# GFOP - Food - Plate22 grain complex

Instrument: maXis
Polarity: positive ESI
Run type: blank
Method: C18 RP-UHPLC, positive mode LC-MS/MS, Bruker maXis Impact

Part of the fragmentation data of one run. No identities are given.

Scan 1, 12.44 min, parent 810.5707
       m/z       相対強度
---------------------
  146.9819        100
  808.5850         94
  790.0469         78
  526.3394         59
  671.4451         56
  808.0484         55
  749.5048         54
  184.0742         54
  438.2902         52
  115.0783         48
  625.5141         46
  447.2960         45
  626.5224         45
  496.3235         42
  584.3702         42
  789.7927         41
  641.4470         39
  554.3696         37
  513.3348         36
  789.5429         35
  809.0306         35
  583.3911         34
  555.3624         33
  415.9419         33
  790.3035         33
  728.4932         32
  313.1990         32
  671.9573         32

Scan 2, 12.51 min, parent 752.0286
       m/z       相対強度
---------------------
  525.3485        100
  409.2700         99
  148.9972         89
  554.3732         78
  612.4139         71
  670.4534         71
  583.3876         68
  438.2878         64
  670.9555         61
  496.3355         61
  496.8296         60
  467.3060         59
  467.8109         59
  641.4326         58
  409.7695         58
  749.5154         56
  447.2927         53
  699.4719         52
  750.0226         52
  493.3252         51
  641.9310         51
  583.8922         49
  525.8601         47
  313.1978         42
  699.9774         41
  728.5028         39
  612.9070         38
  749.7640         38

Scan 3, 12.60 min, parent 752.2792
       m/z       相対強度
---------------------
  438.2859        100
  641.4329         91
  467.3127         78
  496.3257         77
  583.3976         77
  525.3471         71
  554.3683         70
  148.9978         68
  670.4542         65
  612.4195         63
  625.5211         60
  380.2456         60
  670.9553         60
  435.2875         60
  474.3188         59
  554.8754         58
  738.5121         57
  728.5016         54
  505.3348         53
  612.9160         53
  737.5023         51
  186.1246         49
  738.7541         49
  525.8523         47
  699.4777         47
  409.2600         46
  641.9265         42
  454.9610         42

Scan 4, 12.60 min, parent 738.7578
       m/z       相対強度
---------------------
  738.7555        100
  380.2424          8
  438.2875          8
  583.3837          7
  473.9781          5
  735.4517          5
  496.3305          5
  554.8785          5
  728.4962          5
  454.9617          4
  137.1080          4
  438.7851          4
  641.4318          4
  117.0935          4
  195.1478          4
  351.2213          4
  389.2495          4
  409.7727          4
  612.4146          3
  612.9345          3
  474.3091          3

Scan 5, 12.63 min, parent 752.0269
       m/z       相対強度
---------------------
  467.3086        100
  583.3953         97
  612.4139         93
  438.2879         86
  525.3514         79
  148.9975         78
  409.2690         77
  583.8924         71
  447.3010         66
  554.3718         62
  641.4360         60
  641.9417         60
  670.9568         59
  750.0079         58
  380.2471         55
  496.3329         50
  728.4925         50
  389.2505         47
  438.7869         47
  493.6614         43
  625.5164         43
  699.9834         41
  505.3402         40
  670.4541         40
  532.0278         40
  699.4805         37
  738.7576         37
  750.5123         37

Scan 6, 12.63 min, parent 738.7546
       m/z       相対強度
---------------------
  738.7580        100
  525.3551         10
  612.4194          8
  454.9714          7
  496.3335          6
  735.4873          6
  641.9303          6
  583.3945          6
  525.8543          6
  699.4733          6
  554.3606          6
  438.2953          6
  735.4478          5
  699.9669          5
  467.3066          5
  583.8919          5
  437.2787          5
  641.4403          5
  409.2894          5
  736.4585          5
  166.1309          5
  735.2438          5
  545.8630          4
  371.2452          4
  670.9500          4
  331.2127          4
  554.8874          4
  380.2455          4

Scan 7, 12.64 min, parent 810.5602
       m/z       相対強度
---------------------
  743.6076        100
  790.0395         62
  789.7904         61
  808.5612         58
  790.2908         54
  625.5153         42
  808.0364         41
  435.2890         37
  184.0739         36
  417.2728         33
  512.6754         32
  554.3726         32
  409.2669         31
  552.3628         30
  612.4185         29
  518.3408         28
  493.9904         27
  473.9874         27
  670.4763         27
  475.3022         26
  670.9582         26
  790.5422         26
  146.9740         26
  807.5608         26
  494.6548         26
  744.6122         26
  613.9012         25
  808.2980         25

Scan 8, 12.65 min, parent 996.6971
       m/z       相対強度
---------------------
  996.6945        100
  467.3132         10
  438.2919          8
  525.3505          7
  583.8998          6
  409.2654          6
  554.3687          6
  554.8784          5
  670.4622          5
  670.9606          5
  911.6198          5
  612.4209          4
  583.3892          4
  496.3326          4
   99.0825          4
  977.3414          4

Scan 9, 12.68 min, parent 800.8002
       m/z       相対強度
---------------------
  800.7966        100
  496.3257          4
  764.2709          4
  117.0895          4
  583.8997          3
  797.5461          3
  438.2894          3
  583.3976          3
  699.4794          3
  797.0381          3
  612.9155          3
  409.2672          2
  764.5237          2
  533.3525          2
  613.4132          2
  460.2912          2
  402.2592          2
  459.9593          2
  797.2790          2
   99.0805          2
  518.6761          2
  424.2744          2
  467.3143          2
  496.8271          2
  707.4876          2
  789.7935          2
  479.3202          2
  634.4319          2

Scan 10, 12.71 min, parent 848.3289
       m/z       相対強度
---------------------
  848.3297        100
  844.5813         11
  612.4186          7
  812.3235          7
  844.7139          6
  845.6877          6
  837.3295          5
  845.0599          5
  490.3242          4
  837.0612          4
  117.0918          4
  523.3400          4
  764.2758          4
  233.1739          4
  175.1290          4
  846.6859          4
  465.2947          4

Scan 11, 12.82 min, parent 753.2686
       m/z       相対強度
---------------------
  753.2675        100
  438.2892          5
  525.3527          5
  699.4798          4
  496.3293          4
  612.4192          4
  380.2462          4
  583.3929          3
  641.4314          3
  670.4526          3
  525.8465          3
  467.3032          3
  554.3742          3
  583.8940          3
  751.5262          3
  186.1242          3
  454.9675          3
  642.4330          2
  435.2896          2
  389.2502          2
  625.5164          2
  447.2895          2
  473.9867          2
  467.8093          2
  496.8316          2
  409.2663          2
  699.9777          2
  612.9185          2

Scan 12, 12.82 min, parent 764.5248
       m/z       相対強度
---------------------
  764.5236        100
  547.3631          6
  431.2788          5
  518.3413          4
  525.3527          4
  467.3168          4
  576.3887          4
  753.0176          4
  605.4032          4
  641.4312          4
  583.3954          3
  431.7852          3
  753.2691          3
  753.5283          3
  409.2665          3
  525.8469          3
  449.9617          3
  488.6556          3
  692.9692          3
  438.2811          3
  435.2921          3
  583.8979          3
  489.3242          3
  757.5046          3
  430.9437          2
  634.9282          2
  699.4752          2
  605.9190          2

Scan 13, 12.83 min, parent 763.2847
       m/z       相対強度
---------------------
  760.2687        100
  634.4307         66
  496.3286         64
  547.3640         61
  438.2900         60
  721.4922         57
  467.3109         54
  605.4105         54
  760.5152         54
  518.3400         54
  411.2621         53
  525.3545         53
  723.4861         53
  101.0718         53
  518.8475         51
  184.0741         50
  641.4426         46
  473.9835         46
  467.8147         45
  488.6539         45
  409.2737         43
  489.3254         43
  508.0018         43
  186.1239         42
  435.2881         42
  554.3649         38
  761.5109         38
  663.4335         38

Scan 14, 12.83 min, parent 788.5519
       m/z       相対強度
---------------------
  184.0750        100
  786.0113         34
  785.5175         33
  753.0104         25
  786.5267         24
  786.2904         22
  512.6757         20
  699.4793         18
  753.2648         18
  627.4232         16
  753.5112         16
  542.0260         16
  764.5324         14
  185.0748         13
  554.3784         13
  429.2832         13
  787.0277         12
  598.8908         12
  115.0757         11
  380.2512         11
  685.9633         11
  613.4240         10
  775.2941         10
  714.4936         10
  273.1947         10
  785.9185         10
  785.7733         10
  313.2001         10

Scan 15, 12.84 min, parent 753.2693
       m/z       相対強度
---------------------
  753.2679        100
  641.4355          5
  496.3297          4
  612.4127          4
  409.2684          4
  467.3090          4
  438.2889          4
  525.3486          4
  670.4588          3
  438.7866          3
  380.2472          3
  554.3723          3
  583.3964          3
  467.8099          3
  699.9833          2
  699.4697          2
  679.4640          2
  625.5212          2
  751.5244          2
  737.5034          2
  525.8532          2
  493.3272          2
  554.8706          2
  415.9474          2
  641.9364          2
  749.7602          2
  513.0127          2
  496.8311          2

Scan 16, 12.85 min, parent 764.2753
       m/z       相対強度
---------------------
  764.2740        100
  402.2591          4
  583.3884          3
  753.2723          3
  467.3093          3
  547.3722          3
  605.4045          3
  186.1222          3
  496.3305          3
  692.4677          3
  670.9574          3
  641.4314          2
  493.3259          2
  525.3446          2
  699.9736          2
  409.2695          2
  750.5068          2
  692.9733          2
  380.2486          2
  438.7937          2
  554.3717          2
  753.0114          2
  760.7796          2
  460.2949          2
  512.6808          2
  215.1458          2
  583.8936          2
  670.4642          2

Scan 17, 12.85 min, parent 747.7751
       m/z       相対強度
---------------------
  438.2892        100
  409.2693         84
  583.3932         76
  467.3082         72
  641.4293         68
  525.3511         66
  493.6644         63
  612.4070         62
  554.3729         55
  745.4768         54
  415.9378         51
  454.9649         49
  493.3325         47
  670.4521         45
  371.2440         43
  496.3279         42
  525.8563         41
  380.2476         39
  728.5007         38
  474.3163         38
  699.4769         37
  554.8717         36
  532.3624         36
  744.5015         35
  447.2968         35
  396.9193         35
  473.9792         34
  699.9777         33

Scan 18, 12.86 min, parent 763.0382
       m/z       相対強度
---------------------
  525.3519        100
  438.2909         85
  409.2721         70
  431.2807         65
  184.0732         59
  760.2559         57
  489.3169         53
  605.4080         52
  760.5154         52
  641.4355         50
  612.4179         49
  469.3130         48
  433.2809         47
  728.4987         43
  605.9064         42
  612.9095         41
  467.3053         40
  415.9378         40
  692.4741         39
  373.2428         39
  634.9212         39
  554.8708         37
  576.3837         37
  670.4615         37
  518.3405         36
  760.7747         36
  634.4274         36
  699.4688         35

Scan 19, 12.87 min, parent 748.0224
       m/z       相対強度
---------------------
  467.3059        100
  409.2666         98
  438.2902         96
  496.3292         79
  612.4144         76
  641.4342         71
  415.9386         64
  525.3527         63
  583.3896         63
  554.8724         60
  670.4504         57
  117.0893         56
  554.3724         55
  438.7902         53
  447.2888         52
  612.9128         51
  351.2258         47
  380.2505         47
  435.2902         47
  493.3212         47
  583.8900         46
  467.8072         42
  641.9366         41
  525.8433         39
  371.2395         39
  473.9832         37
  496.8259         37
  474.3081         34

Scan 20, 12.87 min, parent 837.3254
       m/z       相対強度
---------------------
  837.3228        100
  833.8146         12
  834.0687         10
  834.5641          9
  801.2949          9
  833.5592          7
  769.6277          7
  834.3130          6
  801.0453          6
  800.5397          5
  801.5480          5
  528.3506          5
  822.8182          4
  823.0713          4

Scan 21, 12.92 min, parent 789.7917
       m/z       相対強度
---------------------
  789.7903        100
  184.0733         25
  753.7704         10
  753.5236          7
  753.2673          7
  786.0256          6
  786.2913          6
  512.6761          5
  754.0261          5
  438.2824          4
  233.1762          4
  598.4001          4
  380.2445          4
  627.4246          4
  744.5023          4
  525.3480          4
   99.0813          4
  540.3526          3
  460.2979          3
  496.3280          3
  583.3932          3
  108.0866          3
  429.2794          3
  482.3188          3
  496.8351          3
  435.2794          3
  371.2494          3
  786.5311          3

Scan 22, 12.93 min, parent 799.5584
       m/z       相対強度
---------------------
  764.2690        100
  797.5342         83
  797.0406         82
  459.9671         77
  796.5283         77
  460.2988         77
  764.5219         74
  641.4296         68
  533.3521         67
  797.7917         61
  670.4548         61
  498.9957         56
  467.3096         55
  473.9845         54
  796.7883         54
  583.3824         53
  641.9342         51
  753.7667         51
  194.9992         50
  678.4493         49
  438.2896         49
  496.3316         49
  620.4094         48
  753.0203         47
  797.6431         45
  454.9662         42
  584.3966         42
  753.5104         42

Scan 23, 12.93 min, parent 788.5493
       m/z       相対強度
---------------------
  184.0731        100
  786.5287         31
  786.0314         30
  786.2856         25
  753.5227         25
  785.5219         25
  785.7768         19
  753.2711         19
  754.0227         16
  175.1311         16
  786.7805         15
  787.0276         15
  709.4595         15
  493.3284         15
  467.3047         14
  496.3329         14
  786.6040         14
  785.9232         14
  409.2626         13
  753.0115         13
  409.7649         13
  612.4088         12
  600.4050         12
  482.3143         12
  474.3145         11
  503.6632         11
  627.4185         11
  455.3060         11

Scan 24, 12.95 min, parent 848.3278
       m/z       相対強度
---------------------
  848.3283        100
  844.8257         12
  811.8107         10
  844.7152          7
   99.0827          6
  844.5406          6
  409.2639          5
  467.2910          5
  157.1228          5
  845.3196          5
  670.4500          4
  812.2918          4
  753.7482          4
  117.0930          4
  837.5829          4
  542.6890          4
  845.7190          4

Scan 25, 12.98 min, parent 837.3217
       m/z       相対強度
---------------------
  837.3230        100
  833.5631         12
  800.5381          8
  833.8134          8
  834.0750          7
  800.8000          7
  801.2972          7
  186.1273          7
  801.0551          7
  467.3087          6
  525.3457          6
  834.3121          6
  642.4323          5
  770.6355          5
  518.3413          5
  692.4763          5
  753.2764          5
  512.6676          4
  449.9681          4
  809.5448          4
  115.0765          4
  438.2849          4
  146.9817          4
  499.0092          4

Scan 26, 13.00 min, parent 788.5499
       m/z       相対強度
---------------------
  184.0740        100
  785.5122         16
  786.0170         15
  786.5445         15
  785.7790         14
  753.2715         13
  554.8737         12
  554.3738         11
  764.5195         10
  583.8960          9
  753.0184          9
  496.3267          8
  438.2886          8
  493.3289          8
  523.0143          8
  612.4193          8
  186.1245          8
  787.0344          8
  641.4377          8
  424.2782          8
  786.6038          8
  447.2851          7
  754.0180          7
  453.2955          7
  185.0745          7
  525.3513          7
   99.0820          7
  627.4156          6

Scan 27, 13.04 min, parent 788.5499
       m/z       相対強度
---------------------
  184.0730        100
  753.5123         14
  786.0292         14
  753.2635         13
  785.5184         12
  467.3075         10
  786.2836         10
  554.3642         10
  753.0134          9
  786.6107          9
  786.5352          8
  583.3958          8
  598.3896          7
  435.2862          7
  438.7883          7
  753.7711          7
  445.2868          6
  554.8698          6
  483.9873          6
  175.1362          6
  484.3201          6
  108.0874          6
  728.9869          5
  416.2715          5
  786.7775          5
  522.6749          5
  525.8519          5
  540.3524          5

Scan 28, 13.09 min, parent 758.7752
       m/z       相対強度
---------------------
  184.0732        100
  469.3131         30
  489.3175         29
  757.0019         24
  415.9402         24
  411.2690         23
  496.3342         21
  663.9547         21
  467.3063         20
  554.3671         18
  488.6535         18
  438.2961         17
  409.2668         17
  175.1310         17
  554.8845         16
  756.4869         16
  525.3550         16
  756.7068         16
  566.0416         15
  612.4194         15
  670.9571         15
  435.2842         15
  518.3383         14
  117.0897         14
  494.0017         14
  583.8983         14
  612.9196         14
  634.9259         14

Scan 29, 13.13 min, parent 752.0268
       m/z       相対強度
---------------------
  554.3668        100
  148.9978         88
  409.2708         82
  641.9350         81
  438.2873         80
  467.3072         78
  380.2464         71
  670.4554         66
  415.9426         62
  467.8077         60
  438.7935         58
  496.3267         57
  625.5179         57
  493.3287         56
  525.3560         54
  525.8542         53
  612.4159         52
  473.9779         52
  447.2930         51
  603.5367         51
  699.4767         48
  728.9955         48
  670.9561         45
  435.2969         45
  641.4480         42
  728.4939         42
  496.8285         41
  612.9139         40

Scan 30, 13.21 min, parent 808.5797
       m/z       相対強度
---------------------
  184.0733        100
  146.9819         37
  808.5847         34
  749.5032         31
  625.5244         19
  603.5370         13
  750.5073         12
  626.5180         10
  184.0386          5
  164.9925          5
  185.0753          5
